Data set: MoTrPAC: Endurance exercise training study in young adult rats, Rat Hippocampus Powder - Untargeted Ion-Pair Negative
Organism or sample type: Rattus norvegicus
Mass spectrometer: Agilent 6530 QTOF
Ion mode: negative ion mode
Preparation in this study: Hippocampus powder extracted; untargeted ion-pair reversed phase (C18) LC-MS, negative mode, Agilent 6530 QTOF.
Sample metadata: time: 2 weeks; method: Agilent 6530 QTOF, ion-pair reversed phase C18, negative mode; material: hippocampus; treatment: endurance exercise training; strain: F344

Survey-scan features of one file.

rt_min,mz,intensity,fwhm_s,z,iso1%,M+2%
6.61,831.073,1.6e3,8,-,-,-
6.61,660.992,1.6e3,7,-,-,-
6.61,499.015,1.6e3,7,-,-,-
6.61,547.056,1.5e3,4,-,-,-
6.61,265.044,1.4e3,7,-,-,-
6.61,601.053,1.4e3,9,-,-,-
6.61,758.967,1.3e3,8,-,-,-
6.61,319.044,1.2e3,9,-,-,-
6.61,203.083,1.2e3,7,-,-,-
6.62,541.035,4.4e3,9,-,-,-
6.62,116.929,2.3e3,7,-,-,-
6.62,96.970,2.0e3,19,-,-,-
6.62,201.038,1.4e3,10,-,-,-
6.62,571.043,1.2e3,8,-,-,-
6.62,780.951,1.2e3,6,-,-,-
6.62,490.992,1.2e3,9,-,-,-
6.62,485.094,1.1e3,4,-,-,-
6.64,135.030,1.3e3,9,-,-,-
6.64,346.297,1.2e3,14,-,-,-
6.66,735.033,1.5e3,8,-,-,-
6.66,1037.932,1.4e3,18,-,-,-
6.66,356.996,1.1e3,16,-,-,-
6.66,565.033,1.0e3,9,-,-,-
6.67,854.988,1.2e3,5,-,-,-
6.67,475.001,1.0e3,9,-,-,-
6.69,713.049,2.9e3,6,-,-,-
6.69,477.015,2.7e3,9,-,-,-
6.69,1079.057,2.3e3,6,-,-,-
6.69,647.014,2.3e3,6,-,-,-
6.69,744.989,2.3e3,8,-,-,-
6.69,907.044,2.2e3,6,-,-,-
6.69,960.968,1.6e3,5,-,-,-
6.69,723.011,1.6e3,7,-,-,-
6.69,461.047,1.5e3,8,-,-,-
6.69,1101.035,1.4e3,5,-,-,-
6.69,766.965,1.3e3,9,-,-,-
6.69,437.056,1.2e3,8,-,-,-
6.69,932.967,1.1e3,8,-,-,-
6.69,1005.021,1.0e3,8,-,-,-
6.71,917.003,2.2e3,8,-,-,-
6.71,813.011,1.9e3,6,-,-,-
6.71,1104.986,1.8e3,7,1,77,-
6.71,1028.988,1.8e3,9,-,-,-
6.71,350.978,1.8e3,10,-,-,-
6.71,641.002,1.6e3,6,-,-,-
6.71,1126.969,1.4e3,5,-,-,-
6.71,1132.976,1.3e3,8,-,-,-
6.71,1035.004,1.2e3,6,-,-,-
6.71,910.987,1.2e3,7,-,-,-
6.71,885.060,1.2e3,13,-,-,-
6.71,655.044,1.1e3,7,-,-,-
6.72,634.992,4.4e3,8,-,-,-
6.72,918.992,3.9e3,8,1,25,-
6.72,897.008,3.5e3,7,-,-,-
6.72,844.955,3.5e3,8,-,-,-
6.72,1013.022,3.3e3,8,-,-,-
6.72,1016.966,3.2e3,8,1,39,-
6.72,1112.987,3.0e3,7,1,34,-
6.72,1185.038,3.0e3,7,1,34,-
6.72,938.984,2.1e3,8,-,-,-
6.72,1110.998,2.1e3,8,-,-,-
6.72,1179.021,2.1e3,6,1,43,-
6.72,1194.997,1.9e3,7,-,-,-
6.72,822.972,1.7e3,7,-,-,-
6.72,985.022,1.5e3,6,-,-,-
6.72,834.998,1.5e3,8,-,-,-
6.72,1120.962,1.5e3,7,-,-,-
6.72,776.934,1.3e3,7,-,-,-
6.72,1069.017,1.3e3,5,-,-,-
6.72,570.280,1.2e3,7,-,-,-
6.72,494.045,1.2e3,8,-,-,-
6.72,742.969,1.2e3,5,-,-,-
6.72,1163.048,1.2e3,6,-,-,-
6.74,828.988,4.8e3,8,-,-,-
6.74,1022.983,4.6e3,7,1,28,23
6.74,925.008,4.2e3,7,1,24,-
6.74,850.971,3.9e3,7,-,-,-
6.74,1091.004,3.6e3,6,1,101,36
6.74,552.984,3.4e3,7,-,-,-
6.74,724.996,3.3e3,8,-,-,-
6.74,1038.948,2.9e3,9,1,27,-
6.74,1075.037,2.1e3,5,-,-,-
6.74,866.937,2.0e3,9,-,-,-
6.74,1007.010,2.0e3,7,-,-,-
6.74,570.953,1.8e3,6,-,-,-
6.74,1188.983,1.6e3,7,-,-,-
6.74,754.951,1.6e3,8,-,-,-
6.74,666.057,1.6e3,6,-,-,-
6.74,994.985,1.5e3,6,-,-,-
6.74,1001.001,1.5e3,6,-,-,-
6.74,1108.973,1.4e3,5,-,-,-
6.74,936.969,1.4e3,5,-,-,-
6.74,948.958,1.4e3,6,-,-,-
6.74,478.946,1.2e3,6,-,-,-
6.74,592.935,1.1e3,6,-,-,-
6.74,488.972,1.1e3,8,-,-,-
6.76,78.960,3.8e3,12,-,-,-
6.76,746.978,3.7e3,7,-,-,-
6.76,752.994,2.7e3,9,-,-,-
6.76,940.974,2.4e3,8,1,31,-
